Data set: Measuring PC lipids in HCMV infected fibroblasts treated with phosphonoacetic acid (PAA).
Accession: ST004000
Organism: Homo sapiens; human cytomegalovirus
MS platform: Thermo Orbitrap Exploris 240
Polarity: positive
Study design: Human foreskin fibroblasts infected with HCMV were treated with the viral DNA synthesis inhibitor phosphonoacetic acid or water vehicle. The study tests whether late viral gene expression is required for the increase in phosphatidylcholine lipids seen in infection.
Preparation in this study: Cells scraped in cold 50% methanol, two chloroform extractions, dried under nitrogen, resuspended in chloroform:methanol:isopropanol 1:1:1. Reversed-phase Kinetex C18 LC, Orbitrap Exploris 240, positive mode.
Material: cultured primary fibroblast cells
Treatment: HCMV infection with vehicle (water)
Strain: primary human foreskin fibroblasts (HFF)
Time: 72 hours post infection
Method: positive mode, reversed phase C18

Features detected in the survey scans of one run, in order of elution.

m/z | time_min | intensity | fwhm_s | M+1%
402.394 | 4.54 | 1.3e5 | 15 | -
313.274 | 4.54 | 1.2e5 | 27 | -
455.296 | 4.54 | 1.1e5 | 18 | -
319.227 | 4.54 | 9.4e4 | 13 | -
415.272 | 4.54 | 8.3e4 | 10 | -
476.322 | 4.54 | 7.8e4 | 12 | -
848.515 | 4.54 | 7.3e4 | 17 | -
371.277 | 4.54 | 6.5e4 | 16 | -
281.051 | 4.56 | 3.6e5 | 44 | -
468.389 | 4.56 | 1.7e5 | 16 | -
249.185 | 4.56 | 6.8e4 | 48 | -
476.275 | 4.57 | 1.0e5 | 15 | -
300.061 | 4.57 | 8.5e4 | 14 | -
625.237 | 4.57 | 7.7e4 | 10 | -
784.221 | 4.57 | 7.5e4 | 7 | -
343.212 | 4.59 | 1.9e5 | 8 | -
548.272 | 4.59 | 1.8e5 | 14 | -
654.296 | 4.59 | 1.0e5 | 13 | -
340.293 | 4.59 | 1.0e5 | 11 | -
336.326 | 4.59 | 7.9e4 | 13 | -
288.922 | 4.59 | 6.5e4 | 28 | -
372.217 | 4.60 | 8.9e4 | 16 | -
360.347 | 4.60 | 7.5e4 | 14 | -
892.542 | 4.60 | 6.8e4 | 25 | -
210.205 | 4.60 | 6.4e4 | 21 | -
454.293 | 4.62 | 4.9e5 | 14 | -
518.322 | 4.62 | 4.2e5 | 15 | 36
547.358 | 4.62 | 1.9e5 | 13 | -
403.233 | 4.62 | 1.9e5 | 33 | -
680.312 | 4.62 | 1.2e5 | 15 | -
424.363 | 4.62 | 1.0e5 | 15 | -
363.289 | 4.62 | 9.1e4 | 13 | -
299.079 | 4.62 | 8.5e4 | 38 | -
269.138 | 4.62 | 7.7e4 | 13 | -
313.143 | 4.64 | 2.4e5 | 32 | -
269.099 | 4.64 | 2.0e5 | 11 | -
438.379 | 4.64 | 1.4e5 | 18 | -
341.109 | 4.64 | 8.8e4 | 27 | -
394.353 | 4.64 | 8.7e4 | 16 | -
534.370 | 4.64 | 7.1e4 | 27 | -
544.337 | 4.65 | 4.3e5 | 19 | 37
339.289 | 4.65 | 3.4e5 | 13 | -
297.082 | 4.67 | 4.8e5 | 49 | -
429.319 | 4.67 | 2.7e5 | 11 | -
491.361 | 4.67 | 2.4e5 | 13 | -
660.247 | 4.67 | 1.1e5 | 12 | -
399.251 | 4.67 | 7.8e4 | 28 | -
804.490 | 4.67 | 6.3e4 | 33 | -
534.296 | 4.68 | 6.3e4 | 12 | -
275.258 | 4.70 | 1.4e5 | 13 | -
600.467 | 4.70 | 7.8e4 | 11 | -
373.098 | 4.72 | 9.5e4 | 44 | -
623.317 | 4.72 | 9.1e4 | 11 | -
417.143 | 4.73 | 2.3e5 | 11 | 22
583.324 | 4.73 | 2.1e5 | 11 | -
205.086 | 4.73 | 1.1e5 | 30 | -
494.226 | 4.73 | 1.1e5 | 12 | -
282.050 | 4.73 | 9.8e4 | 29 | -
445.174 | 4.73 | 8.0e4 | 7 | -
386.363 | 4.73 | 6.7e4 | 15 | -
702.536 | 4.73 | 6.5e4 | 21 | -
371.101 | 4.75 | 4.0e5 | 26 | -
352.898 | 4.75 | 7.9e4 | 24 | -
644.494 | 4.75 | 7.0e4 | 7 | -
530.324 | 4.76 | 7.6e5 | 13 | 34
572.371 | 4.76 | 1.8e5 | 11 | 27
574.288 | 4.76 | 1.1e5 | 14 | -
445.120 | 4.76 | 6.2e4 | 12 | -
355.070 | 4.78 | 3.2e5 | 50 | 31
526.431 | 4.78 | 2.3e5 | 32 | -
552.306 | 4.78 | 1.9e5 | 13 | -
237.221 | 4.78 | 1.1e5 | 17 | -
492.306 | 4.78 | 7.2e4 | 8 | -
571.461 | 4.78 | 7.2e4 | 31 | -
385.293 | 4.80 | 2.6e5 | 10 | -
372.290 | 4.80 | 1.5e5 | 13 | -
274.274 | 4.80 | 9.7e4 | 49 | -
595.372 | 4.80 | 6.8e4 | 6 | 58
303.232 | 4.80 | 6.7e4 | 14 | -
219.211 | 4.80 | 6.6e4 | 6 | -
548.371 | 4.81 | 2.7e5 | 14 | 29
614.484 | 4.81 | 1.2e5 | 35 | -
490.337 | 4.81 | 1.1e5 | 29 | -
434.421 | 4.81 | 9.0e4 | 13 | -
865.529 | 4.81 | 6.8e4 | 6 | -
363.310 | 4.81 | 6.4e4 | 14 | -
355.282 | 4.83 | 9.0e5 | 11 | -
526.314 | 4.83 | 3.1e5 | 16 | 28
269.247 | 4.83 | 2.9e5 | 12 | 27
504.353 | 4.83 | 1.6e5 | 17 | -
350.326 | 4.83 | 1.3e5 | 13 | -
372.101 | 4.83 | 1.1e5 | 17 | -
462.306 | 4.83 | 1.0e5 | 22 | -
309.240 | 4.83 | 9.4e4 | 8 | -
952.578 | 4.83 | 7.4e4 | 20 | -
406.389 | 4.83 | 7.0e4 | 9 | -
492.166 | 4.83 | 6.2e4 | 16 | -
600.235 | 4.84 | 1.9e5 | 8 | 44
425.215 | 4.84 | 1.3e5 | 11 | -
476.322 | 4.84 | 6.7e4 | 26 | -
315.289 | 4.84 | 6.4e4 | 6 | -
512.371 | 4.84 | 6.3e4 | 10 | -
506.324 | 4.86 | 2.2e5 | 9 | 34
289.274 | 4.86 | 9.8e4 | 18 | -
329.160 | 4.86 | 6.9e4 | 11 | -
348.290 | 4.86 | 6.9e4 | 11 | -
404.236 | 4.86 | 6.2e4 | 35 | -
438.298 | 4.88 | 4.8e5 | 13 | 16
356.285 | 4.88 | 1.7e5 | 10 | -
350.278 | 4.88 | 8.1e4 | 8 | -
371.256 | 4.88 | 8.0e4 | 11 | -
237.079 | 4.89 | 5.6e5 | 10 | -
312.097 | 4.89 | 2.1e5 | 8 | -
570.457 | 4.89 | 1.5e5 | 41 | -
238.079 | 4.89 | 1.0e5 | 9 | -
333.300 | 4.89 | 8.9e4 | 11 | -
460.280 | 4.89 | 8.6e4 | 8 | -
280.263 | 4.89 | 8.0e4 | 10 | -
908.552 | 4.89 | 7.2e4 | 15 | 64
440.314 | 4.89 | 6.9e4 | 9 | -
343.124 | 4.89 | 6.9e4 | 9 | -
226.199 | 4.89 | 6.6e4 | 35 | -
612.182 | 4.89 | 6.5e4 | 21 | -
510.355 | 4.91 | 2.7e5 | 11 | 25
360.151 | 4.91 | 2.6e5 | 10 | -
313.095 | 4.91 | 1.8e5 | 9 | -
300.290 | 4.91 | 1.1e5 | 9 | -
239.076 | 4.91 | 7.5e4 | 8 | -
483.408 | 4.91 | 7.1e4 | 28 | -
760.580 | 4.91 | 6.6e4 | 8 | -
706.244 | 4.93 | 1.4e5 | 6 | -
255.232 | 4.93 | 1.3e5 | 9 | -
716.552 | 4.93 | 9.0e4 | 9 | -
658.510 | 4.93 | 9.0e4 | 23 | -
319.299 | 4.93 | 8.3e4 | 6 | -
776.473 | 4.93 | 7.1e4 | 18 | -
556.340 | 4.94 | 8.5e4 | 7 | -
548.296 | 4.94 | 7.4e4 | 18 | -
996.605 | 4.94 | 6.9e4 | 22 | -
575.376 | 4.96 | 1.6e5 | 8 | -
390.313 | 4.96 | 1.2e5 | 10 | -
412.295 | 4.96 | 8.8e4 | 8 | -
556.397 | 4.97 | 1.2e5 | 13 | -
336.326 | 4.97 | 1.2e5 | 12 | -
428.373 | 4.97 | 7.5e4 | 11 | -
527.435 | 4.97 | 6.8e4 | 21 | -
411.308 | 4.99 | 5.2e5 | 9 | 18
381.298 | 4.99 | 4.3e5 | 10 | 19
385.347 | 4.99 | 4.0e5 | 6 | 31
562.402 | 4.99 | 2.7e5 | 13 | -
367.336 | 4.99 | 2.6e5 | 9 | 39
628.499 | 4.99 | 1.8e5 | 7 | 28
480.345 | 4.99 | 1.7e5 | 12 | -
389.326 | 4.99 | 1.0e5 | 12 | -
490.446 | 4.99 | 8.0e4 | 5 | -
329.247 | 4.99 | 7.8e4 | 8 | -
376.342 | 4.99 | 7.6e4 | 9 | -
248.025 | 4.99 | 6.9e4 | 15 | -
428.337 | 4.99 | 6.9e4 | 18 | -
315.138 | 5.01 | 1.7e5 | 9 | -
672.525 | 5.01 | 1.2e5 | 10 | -
447.347 | 5.01 | 1.0e5 | 39 | -
536.371 | 5.01 | 7.5e4 | 9 | -
259.242 | 5.01 | 7.0e4 | 7 | -
464.313 | 5.02 | 2.0e5 | 16 | 36
305.247 | 5.02 | 1.8e5 | 10 | -
554.321 | 5.04 | 2.3e5 | 10 | 46
584.473 | 5.04 | 1.5e5 | 14 | -
475.297 | 5.04 | 1.2e5 | 18 | -
677.538 | 5.04 | 6.4e4 | 16 | -
306.251 | 5.04 | 6.2e4 | 12 | -
532.340 | 5.05 | 9.3e5 | 9 | 28
576.417 | 5.05 | 3.1e5 | 20 | 40
540.447 | 5.05 | 1.8e5 | 18 | -
574.387 | 5.05 | 1.6e5 | 9 | -
576.303 | 5.05 | 1.6e5 | 9 | -
346.274 | 5.05 | 1.1e5 | 10 | -
289.210 | 5.05 | 6.7e4 | 16 | -
356.352 | 5.05 | 6.6e4 | 33 | -
399.308 | 5.07 | 3.1e5 | 7 | -
501.340 | 5.07 | 1.4e5 | 9 | -
663.522 | 5.07 | 9.8e4 | 16 | -
563.405 | 5.07 | 9.6e4 | 24 | -
738.426 | 5.07 | 7.3e4 | 5 | -
548.386 | 5.07 | 6.6e4 | 17 | -
675.147 | 5.07 | 6.4e4 | 13 | -
508.376 | 5.09 | 7.6e5 | 11 | 30
699.256 | 5.09 | 1.2e5 | 51 | -
321.315 | 5.09 | 8.6e4 | 5 | -
482.405 | 5.10 | 1.8e5 | 33 | -
898.396 | 5.10 | 9.9e4 | 7 | -
420.332 | 5.10 | 8.1e4 | 17 | -
455.457 | 5.10 | 6.6e4 | 5 | -
508.340 | 5.12 | 4.0e5 | 10 | 28
326.305 | 5.12 | 3.5e5 | 8 | 34
452.394 | 5.12 | 1.5e5 | 8 | -
835.239 | 5.12 | 1.0e5 | 10 | 47
530.441 | 5.12 | 6.9e4 | 18 | -
687.201 | 5.12 | 6.3e4 | 5 | -
496.420 | 5.13 | 1.9e5 | 20 | 34
251.047 | 5.13 | 1.8e5 | 35 | -
530.322 | 5.13 | 1.4e5 | 11 | -
369.298 | 5.13 | 9.4e4 | 6 | -
783.971 | 5.13 | 8.7e4 | 6 | -
341.305 | 5.13 | 6.9e4 | 11 | -
672.525 | 5.13 | 6.4e4 | 9 | -
504.306 | 5.15 | 5.3e5 | 8 | 26
526.288 | 5.15 | 3.2e5 | 7 | 30
354.337 | 5.15 | 1.2e5 | 9 | -
662.262 | 5.15 | 1.1e5 | 9 | -
367.321 | 5.15 | 6.4e4 | 10 | -
258.270 | 5.17 | 2.4e5 | 40 | -
527.355 | 5.17 | 1.2e5 | 7 | -
506.360 | 5.17 | 9.9e4 | 14 | -
546.353 | 5.18 | 3.3e5 | 10 | 29
268.263 | 5.18 | 2.7e5 | 7 | 18
331.284 | 5.18 | 2.0e5 | 7 | -
487.360 | 5.18 | 1.7e5 | 7 | -
385.416 | 5.18 | 8.2e4 | 6 | -
883.521 | 5.18 | 7.6e4 | 4 | -
642.515 | 5.18 | 7.0e4 | 5 | -
353.266 | 5.20 | 7.6e5 | 9 | 24
313.274 | 5.20 | 2.9e5 | 8 | 19
304.261 | 5.20 | 1.9e5 | 8 | -
369.240 | 5.20 | 8.0e4 | 5 | -
335.222 | 5.20 | 6.5e4 | 45 | -
337.271 | 5.21 | 1.8e5 | 10 | -
317.241 | 5.21 | 1.6e5 | 57 | -
497.381 | 5.21 | 8.2e4 | 13 | -
686.541 | 5.21 | 7.3e4 | 9 | -
279.249 | 5.23 | 1.0e5 | 21 | -
682.328 | 5.23 | 7.4e4 | 7 | -
265.252 | 5.25 | 1.4e5 | 8 | -
434.339 | 5.25 | 1.3e5 | 13 | -
356.070 | 5.25 | 1.2e5 | 7 | -
226.199 | 5.25 | 8.8e4 | 9 | -
251.164 | 5.25 | 7.1e4 | 39 | -
343.169 | 5.25 | 6.9e4 | 12 | -
550.386 | 5.26 | 5.4e5 | 10 | 31
534.355 | 5.26 | 2.3e5 | 7 | -
445.120 | 5.26 | 1.1e5 | 18 | 48
558.355 | 5.26 | 9.0e4 | 8 | -
628.266 | 5.26 | 8.9e4 | 7 | -
492.166 | 5.26 | 8.6e4 | 19 | -
357.384 | 5.28 | 9.2e4 | 21 | -
288.922 | 5.28 | 7.8e4 | 44 | -
221.117 | 5.29 | 9.6e4 | 26 | -
628.858 | 5.29 | 6.8e4 | 11 | -
379.282 | 5.31 | 1.3e5 | 12 | -
407.333 | 5.31 | 7.0e4 | 9 | -
464.431 | 5.33 | 7.9e5 | 6 | 28
278.245 | 5.33 | 5.0e5 | 41 | -
439.320 | 5.33 | 1.8e5 | 6 | -
303.225 | 5.33 | 1.7e5 | 21 | -
628.194 | 5.33 | 1.2e5 | 24 | -
511.519 | 5.33 | 1.2e5 | 28 | -
540.555 | 5.33 | 8.6e4 | 7 | -
408.368 | 5.34 | 7.7e5 | 6 | 26
429.298 | 5.34 | 7.2e5 | 6 | 22
478.446 | 5.34 | 6.5e5 | 6 | 29
257.188 | 5.34 | 1.4e5 | 23 | -
476.412 | 5.34 | 9.7e4 | 5 | -
510.435 | 5.34 | 8.7e4 | 8 | -
642.514 | 5.34 | 7.9e4 | 8 | -
696.481 | 5.36 | 1.3e5 | 8 | -
803.600 | 5.36 | 1.2e5 | 6 | 45
659.481 | 5.36 | 1.0e5 | 6 | -
835.240 | 5.36 | 8.2e4 | 11 | -
279.093 | 5.36 | 7.0e4 | 14 | -
554.463 | 5.36 | 6.8e4 | 14 | -
383.313 | 5.37 | 4.3e5 | 7 | 30
311.179 | 5.37 | 2.3e5 | 17 | -
444.424 | 5.37 | 7.6e4 | 14 | -
466.329 | 5.39 | 2.6e5 | 10 | 37
343.368 | 5.39 | 1.4e5 | 19 | -
269.248 | 5.39 | 6.2e4 | 4 | -
369.297 | 5.41 | 2.1e5 | 5 | -
378.309 | 5.41 | 1.3e5 | 5 | -
326.378 | 5.41 | 1.2e5 | 38 | -
491.457 | 5.41 | 1.1e5 | 8 | -
297.219 | 5.41 | 8.2e4 | 25 | -
489.313 | 5.41 | 7.4e4 | 11 | -
468.345 | 5.41 | 7.2e4 | 4 | -
906.259 | 5.41 | 6.7e4 | 12 | -
351.287 | 5.42 | 9.7e4 | 5 | -
606.469 | 5.42 | 9.2e4 | 9 | -
417.357 | 5.44 | 3.5e5 | 7 | -
476.431 | 5.44 | 2.9e5 | 5 | -
518.478 | 5.44 | 2.2e5 | 7 | -
490.446 | 5.44 | 1.4e5 | 6 | -
560.371 | 5.44 | 1.0e5 | 6 | -
615.956 | 5.44 | 7.2e4 | 6 | -
388.182 | 5.45 | 7.9e5 | 6 | 23
313.095 | 5.45 | 3.5e5 | 5 | -
434.384 | 5.45 | 2.3e5 | 7 | -
328.321 | 5.45 | 1.6e5 | 6 | -
504.462 | 5.45 | 1.4e5 | 5 | -
455.313 | 5.45 | 1.4e5 | 4 | -
359.316 | 5.45 | 1.0e5 | 17 | -
312.097 | 5.47 | 4.3e5 | 6 | -
270.279 | 5.47 | 2.2e5 | 10 | -
593.442 | 5.47 | 1.3e5 | 9 | 80
296.295 | 5.47 | 1.1e5 | 9 | -
225.043 | 5.47 | 1.1e5 | 4 | -
907.261 | 5.47 | 1.1e5 | 11 | -
310.310 | 5.47 | 9.6e4 | 23 | -
532.400 | 5.47 | 8.0e4 | 5 | -
1138.755 | 5.49 | 6.3e5 | 6 | 57
510.392 | 5.49 | 3.3e5 | 8 | 32
483.347 | 5.49 | 2.3e5 | 20 | -
508.376 | 5.49 | 2.1e5 | 13 | -
268.263 | 5.49 | 1.5e5 | 5 | -
281.051 | 5.49 | 9.4e4 | 10 | -
492.166 | 5.49 | 6.2e4 | 5 | -
385.117 | 5.50 | 5.6e5 | 6 | -
457.436 | 5.50 | 2.0e5 | 10 | -
571.429 | 5.50 | 1.5e5 | 8 | -
356.909 | 5.50 | 1.4e5 | 18 | -
283.263 | 5.52 | 3.4e5 | 34 | -
406.329 | 5.52 | 3.3e5 | 13 | -
219.174 | 5.52 | 3.0e5 | 59 | -
337.271 | 5.52 | 2.8e5 | 5 | -
238.079 | 5.52 | 2.5e5 | 5 | -
228.196 | 5.52 | 1.0e5 | 10 | -
334.332 | 5.54 | 2.5e5 | 5 | -
355.261 | 5.54 | 1.8e5 | 6 | -
492.884 | 5.54 | 1.6e5 | 16 | -
384.347 | 5.55 | 4.6e5 | 32 | -
485.467 | 5.55 | 4.0e5 | 33 | -
430.914 | 5.55 | 2.5e5 | 20 | -
760.584 | 5.55 | 1.3e5 | 16 | -
764.574 | 5.55 | 1.2e5 | 11 | -
471.452 | 5.57 | 2.7e5 | 32 | 47
536.371 | 5.57 | 1.7e5 | 6 | -
306.277 | 5.58 | 7.0e5 | 19 | -
282.222 | 5.58 | 2.6e5 | 17 | -
439.462 | 5.58 | 1.8e5 | 7 | -
363.253 | 5.58 | 1.7e5 | 11 | -
205.086 | 5.60 | 1.4e5 | 8 | -
360.347 | 5.63 | 6.8e5 | 6 | -
520.399 | 5.63 | 2.8e5 | 6 | -
702.213 | 5.65 | 2.8e5 | 7 | -
532.436 | 5.65 | 2.7e5 | 6 | -
767.635 | 5.66 | 5.4e5 | 5 | -
507.387 | 5.68 | 7.0e5 | 28 | -
286.301 | 5.70 | 4.2e5 | 18 | -
825.677 | 5.71 | 7.6e5 | 6 | -
696.554 | 5.73 | 3.2e5 | 14 | -
437.345 | 5.73 | 2.7e5 | 9 | -
219.174 | 5.74 | 3.9e5 | 25 | -
419.373 | 5.76 | 4.4e5 | 4 | -
883.719 | 5.78 | 9.1e5 | 5 | 47
906.573 | 5.78 | 4.3e5 | 7 | -
216.196 | 5.78 | 2.9e5 | 13 | -
401.341 | 5.79 | 7.0e5 | 5 | -
806.553 | 5.81 | 8.4e5 | 25 | -
550.410 | 5.81 | 2.7e5 | 26 | -
941.761 | 5.82 | 4.8e5 | 4 | -
532.399 | 5.82 | 3.8e5 | 20 | -
436.342 | 5.84 | 7.0e5 | 29 | -
544.436 | 5.84 | 3.6e5 | 8 | -
237.164 | 5.84 | 2.6e5 | 12 | -
833.242 | 5.84 | 2.6e5 | 7 | -
422.326 | 5.85 | 4.1e5 | 25 | -
564.425 | 5.85 | 3.5e5 | 24 | -
748.548 | 5.87 | 5.4e5 | 12 | -
425.446 | 5.90 | 2.7e5 | 12 | -
439.462 | 5.90 | 2.6e5 | 23 | -
495.414 | 5.94 | 6.8e5 | 12 | -
237.079 | 5.94 | 5.6e5 | 4 | -
394.293 | 5.95 | 7.3e5 | 29 | -
458.420 | 5.95 | 5.3e5 | 18 | -
520.399 | 5.95 | 2.5e5 | 14 | -
961.674 | 5.97 | 8.5e5 | 4 | 92
312.326 | 5.97 | 8.1e5 | 16 | -
783.575 | 5.97 | 6.8e5 | 20 | 46
430.389 | 5.97 | 6.1e5 | 24 | -
566.441 | 5.97 | 5.0e5 | 4 | -
472.436 | 5.97 | 4.4e5 | 27 | -
444.405 | 5.97 | 3.7e5 | 19 | -
546.415 | 5.97 | 3.5e5 | 12 | -
532.436 | 5.97 | 3.0e5 | 28 | -
518.384 | 5.97 | 2.7e5 | 10 | -
592.457 | 5.97 | 2.7e5 | 17 | -
372.319 | 5.98 | 7.7e5 | 24 | -
490.316 | 5.98 | 5.8e5 | 15 | -
578.441 | 5.98 | 4.4e5 | 28 | -
1197.683 | 6.00 | 7.9e5 | 4 | -
490.389 | 6.00 | 6.1e5 | 32 | -
549.240 | 6.00 | 4.0e5 | 32 | -
774.563 | 6.00 | 3.1e5 | 8 | -
506.339 | 6.00 | 2.8e5 | 15 | -
336.289 | 6.02 | 5.0e5 | 3 | -
319.263 | 6.02 | 4.0e5 | 4 | -
200.201 | 6.02 | 4.0e5 | 36 | -
853.709 | 6.03 | 5.3e5 | 5 | -
647.512 | 6.03 | 2.4e5 | 7 | -
431.238 | 6.05 | 5.5e5 | 27 | -
562.402 | 6.05 | 3.4e5 | 9 | -
226.217 | 6.06 | 2.1e5 | 9 | -
